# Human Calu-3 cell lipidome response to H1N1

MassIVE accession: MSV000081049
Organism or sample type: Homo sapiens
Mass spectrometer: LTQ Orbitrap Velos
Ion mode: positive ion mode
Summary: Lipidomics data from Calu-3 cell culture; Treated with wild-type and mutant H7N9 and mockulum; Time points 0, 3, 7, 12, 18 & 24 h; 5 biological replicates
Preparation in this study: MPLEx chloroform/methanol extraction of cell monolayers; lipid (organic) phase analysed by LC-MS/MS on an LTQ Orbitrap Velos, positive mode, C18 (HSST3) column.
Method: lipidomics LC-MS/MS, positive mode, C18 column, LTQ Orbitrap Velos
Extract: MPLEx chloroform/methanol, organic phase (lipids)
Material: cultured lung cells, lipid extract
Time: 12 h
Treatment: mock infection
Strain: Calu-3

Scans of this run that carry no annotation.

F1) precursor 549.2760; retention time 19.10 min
ProductMz I(rel)
184.0303  7
192.1026  2
207.9680  11
209.0393  3
285.1981  3
293.2572  5
339.1256  4
342.2365  3
381.8049  4
419.2733  6
428.1049  2
429.4152  4
433.0936  7
434.1106  9
443.3133  18
444.2974  20
461.1983  20
462.3579  22
464.2909  3
475.4796  3
485.9116  5
489.5031  13
490.3492  4
491.0863  3
494.3224  4
501.3628  3
503.4845  6
505.1626  10
513.6218  3
530.4414  17
531.3692  53
532.3190  12
534.3682  3
536.0424  4
540.3459  17
549.2763  100

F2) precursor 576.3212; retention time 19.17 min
ProductMz I(rel)
207.1775  2
319.2783  2
325.2103  2
347.2630  2
406.1114  3
413.3743  4
427.4215  2
433.1732  100
434.7204  6
437.2695  3
489.3344  7
491.2042  6
492.1587  2
495.1417  4
512.6862  2
513.4547  2
515.4128  3
516.3161  6
517.3492  9
518.4192  6
520.4390  5
524.3864  2
531.2775  9
532.1357  4
534.1352  2
535.1384  3
540.2868  5
541.4451  7
544.3912  2
548.1071  2
557.6021  6
558.4099  21
559.3892  50
560.0767  4
567.9797  7

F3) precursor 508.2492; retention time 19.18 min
ProductMz I(rel)
184.1074  3
205.2232  2
222.2588  3
223.0296  5
279.0780  10
284.0274  2
294.1890  3
303.0569  3
309.2557  4
317.2344  2
321.1177  10
344.7887  2
346.2611  3
367.3303  82
397.2312  2
414.9181  5
419.1555  2
420.4134  10
421.3978  90
423.1232  7
433.1690  2
435.1271  7
445.1881  11
447.8009  13
448.6504  5
449.7991  24
453.1347  26
463.2113  21
464.4651  7
472.2628  4
473.7836  3
477.7077  3
478.3163  4
490.5713  67
491.3841  100
492.2901  5

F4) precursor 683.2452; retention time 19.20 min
ProductMz I(rel)
195.0016  100
245.1617  3
383.9948  3
464.4090  4
497.6066  2
509.5661  2
511.2537  4
540.4803  2
542.8292  2
559.5857  2
563.6703  5
584.3442  2
585.9687  3
594.3020  2
620.3672  3
622.4893  5
623.2994  2
627.3738  10
629.0702  2
647.3884  5
664.7126  4
665.4484  14
666.3756  4
674.4020  5

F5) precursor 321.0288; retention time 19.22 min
ProductMz I(rel)
129.0049  2
143.1104  2
146.9493  100
147.9191  3
161.1180  2
164.9543  16
174.9616  10
179.1232  2
209.0583  3
210.9661  4
223.0393  19
237.1219  4
239.1422  5
241.0448  62
254.9974  18
291.0924  5
302.7686  4
303.7065  2

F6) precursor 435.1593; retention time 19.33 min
ProductMz I(rel)
98.9841   100
117.0099  6
147.0202  3
147.1165  6
148.1198  3
165.0306  6
183.0413  7
208.9528  3
210.9495  8
212.9467  2
224.9782  30
229.0022  8
244.9969  7
246.0002  5
247.0014  9
322.0313  2
323.0323  6
379.0960  8
435.1577  24

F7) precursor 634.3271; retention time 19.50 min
ProductMz I(rel)
308.2434  3
416.3771  2
529.7669  3
531.1701  2
549.1855  5
552.2048  4
574.0303  7
575.5016  2
576.3761  2
578.2562  13
589.7617  4
590.6183  4
602.4639  3
616.1935  13
617.4226  100

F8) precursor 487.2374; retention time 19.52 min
ProductMz I(rel)
217.0985  32
235.1090  100
281.0700  75
375.1713  3
431.1747  4
487.2368  52

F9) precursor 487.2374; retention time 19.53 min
ProductMz I(rel)
217.0266  5
235.0627  55
281.0180  100
431.1956  13
487.2348  3

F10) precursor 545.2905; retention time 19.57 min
ProductMz I(rel)
187.1650  3
216.9631  3
283.3409  5
353.1453  3
355.3056  2
460.2087  3
469.3755  3
485.2481  12
486.3190  11
487.2692  100
509.2713  3
527.2526  19
528.5036  9
534.2301  2

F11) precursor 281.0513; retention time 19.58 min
ProductMz I(rel)
125.0930  2
142.1658  3
149.0679  2
151.1629  3
156.1910  3
180.1298  2
191.2216  3
193.2460  3
221.2675  5
238.9069  4
245.2249  49
246.2463  13
263.2096  100
264.2010  38

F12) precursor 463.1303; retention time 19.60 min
ProductMz I(rel)
163.0696  3
177.1487  3
179.0651  3
192.9851  5
197.0697  2
243.0424  6
256.9796  100
297.1591  3
307.2571  2
353.2438  4
403.3298  3
407.1240  8
431.4057  5
444.3612  4
445.3213  8
446.2388  4

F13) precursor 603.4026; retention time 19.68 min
ProductMz I(rel)
265.2383  3
267.1295  3
287.8932  3
341.3772  5
346.0769  2
347.7015  11
398.3453  2
422.2816  3
464.4560  8
471.1155  2
474.2812  2
483.3949  6
486.0207  2
498.9602  2
500.3183  13
505.2951  5
517.3073  5
518.2625  11
529.2502  3
540.2745  3
542.5146  7
543.2544  13
544.1178  5
545.2989  100
546.1354  4
547.1021  16
549.2778  3
551.4395  2
559.4794  7
560.2221  4
562.2875  2
567.4318  3
571.3025  2
584.7682  6
585.4105  22
586.2957  8

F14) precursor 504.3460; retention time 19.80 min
ProductMz I(rel)
104.1069  37
445.2681  100
504.3417  13

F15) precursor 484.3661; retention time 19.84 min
ProductMz I(rel)
104.1070  100
105.1103  34
106.1106  4
124.9994  3
184.0729  13
185.0769  4
186.0772  3
484.3660  89

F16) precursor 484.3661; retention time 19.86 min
ProductMz I(rel)
104.1042  100
105.0784  37
106.1186  9
170.0960  2
183.9715  5
306.0484  4
378.0104  2
399.3163  3
404.2811  3
407.3607  6
421.4614  2
422.1543  5
423.2298  17
424.2563  17
425.4072  5
426.4335  5
427.4621  3
428.2450  6
441.1148  5
442.2304  4
453.1154  7
465.4381  4
466.3313  28
467.3914  61
476.1595  6

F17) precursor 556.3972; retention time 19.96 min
ProductMz I(rel)
104.1070  100
184.0729  20
556.3961  47

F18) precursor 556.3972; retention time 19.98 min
ProductMz I(rel)
184.0636  7
227.1489  3
231.0543  3
250.2013  3
283.2280  4
299.2508  2
301.2556  5
309.1491  3
371.2551  22
415.3776  35
427.3575  4
451.1349  9
453.0780  3
461.1496  5
469.2693  14
471.0502  7
472.1233  3
479.3293  4
481.4381  7
494.2668  5
495.2856  3
496.3231  9
497.4712  17
498.3655  22
499.2169  6
500.1991  6
504.3354  4
511.8916  3
513.1763  4
520.4861  6
521.3748  17
534.7889  3
537.6347  9
538.4545  36
539.4029  100
547.6837  9

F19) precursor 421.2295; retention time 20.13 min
ProductMz I(rel)
266.2839  67
267.2872  42
309.1035  8
365.1662  100

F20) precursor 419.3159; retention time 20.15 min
ProductMz I(rel)
117.0699  2
149.0230  23
266.2838  100
419.3146  2

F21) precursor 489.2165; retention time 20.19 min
ProductMz I(rel)
377.1024  56
401.0753  4
404.1974  2
429.3885  4
431.4503  2
433.1523  100
434.0648  3
447.1756  5
448.1599  23
456.3420  3
471.1763  16
472.3083  7

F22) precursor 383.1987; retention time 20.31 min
ProductMz I(rel)
83.0774   3
97.0044   1
147.1862  1
159.0320  3
177.0867  3
211.0798  2
215.1805  8
219.2236  1
223.1026  4
225.0886  4
227.0738  2
241.0971  1
257.2683  1
267.2080  3
269.2487  1
271.1446  2
279.1809  2
281.0172  1
283.1551  8
294.9009  1
297.2461  6
313.3153  1
323.2646  13
327.1924  57
340.8874  1
341.8912  2
353.1796  4
365.2618  12
383.1998  100

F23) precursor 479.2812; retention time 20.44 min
ProductMz I(rel)
125.0402  6
180.9471  21
184.0328  12
203.1317  3
240.0518  55
243.2158  4
273.0969  41
281.2296  5
307.1673  6
321.2725  5
326.0753  3
342.1393  3
351.0998  4
355.3429  9
365.2961  4
378.0934  7
380.9539  4
393.1205  4
396.9172  10
417.3272  5
419.1622  21
421.4849  5
422.1549  7
423.2386  17
433.2675  6
434.7212  15
436.2001  3
437.2350  7
443.4683  4
446.3639  4
447.2887  8
460.5602  9
461.2807  59
462.1904  27
462.8713  5
479.2748  100

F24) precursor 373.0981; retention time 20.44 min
ProductMz I(rel)
111.0431  4
187.0968  10
206.1860  2
223.0505  3
246.9608  4
283.2625  100
284.2660  99
285.0092  4
286.0110  2
287.0062  19
325.2710  2
357.0663  12
373.0957  5

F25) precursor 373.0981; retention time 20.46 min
ProductMz I(rel)
187.2141  2
283.1852  100
284.2676  18
354.4050  2
355.2935  3
357.0273  25

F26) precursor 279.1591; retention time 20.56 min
ProductMz I(rel)
114.9768  5
119.1013  4
139.0223  8
149.0588  19
165.1261  14
167.0653  29
173.1086  5
175.0210  7
181.1423  6
197.0721  4
205.0860  69
215.1234  10
219.0464  13
221.2357  5
233.7371  3
235.0939  7
236.9328  3
241.2761  4
243.3006  5
244.0869  3
251.1924  4
261.1917  100
266.9517  12
270.1924  8

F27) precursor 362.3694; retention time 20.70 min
ProductMz I(rel)
119.0854  63
120.0887  72
121.0920  15
240.2682  4
241.2715  16
242.2746  13
243.2873  2
244.2908  2
362.3687  100

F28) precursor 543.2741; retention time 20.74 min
ProductMz I(rel)
184.0085  9
185.0503  6
194.9548  4
209.1679  14
210.2109  15
215.0619  11
269.2950  4
283.2480  26
284.2759  15
297.2382  13
298.1485  12
311.1911  8
312.1644  8
328.3219  4
329.2216  4
367.3346  31
368.2192  47
386.9253  4
455.7789  6
459.3169  4
461.0351  5
480.2940  6
483.3338  9
485.3106  17
486.9829  11
496.2164  5
497.2604  4
499.2461  6
500.1147  5
508.3036  8
511.2958  23
523.3636  10
525.3207  37
526.2134  100
527.1658  16
534.7332  11

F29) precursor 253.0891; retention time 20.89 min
ProductMz I(rel)
59.0431   15
109.1166  6
123.0551  4
125.1577  5
138.0689  3
139.1176  3
151.0642  13
155.1186  4
157.0807  3
168.9913  7
174.9830  15
177.0544  9
179.1419  7
183.1970  8
189.1546  4
193.0072  53
195.0420  42
196.0551  4
197.0497  7
207.2285  12
210.9802  67
212.1444  3
217.2229  28
218.1100  4
225.2693  4
235.1366  100
236.0441  4

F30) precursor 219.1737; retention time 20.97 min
ProductMz I(rel)
107.0272  7
120.9779  14
123.0123  10
141.0314  4
145.1230  100
148.8461  9
159.0727  48
161.1541  13
163.1005  35
173.2234  17
187.2336  5
191.1547  29
201.1586  76
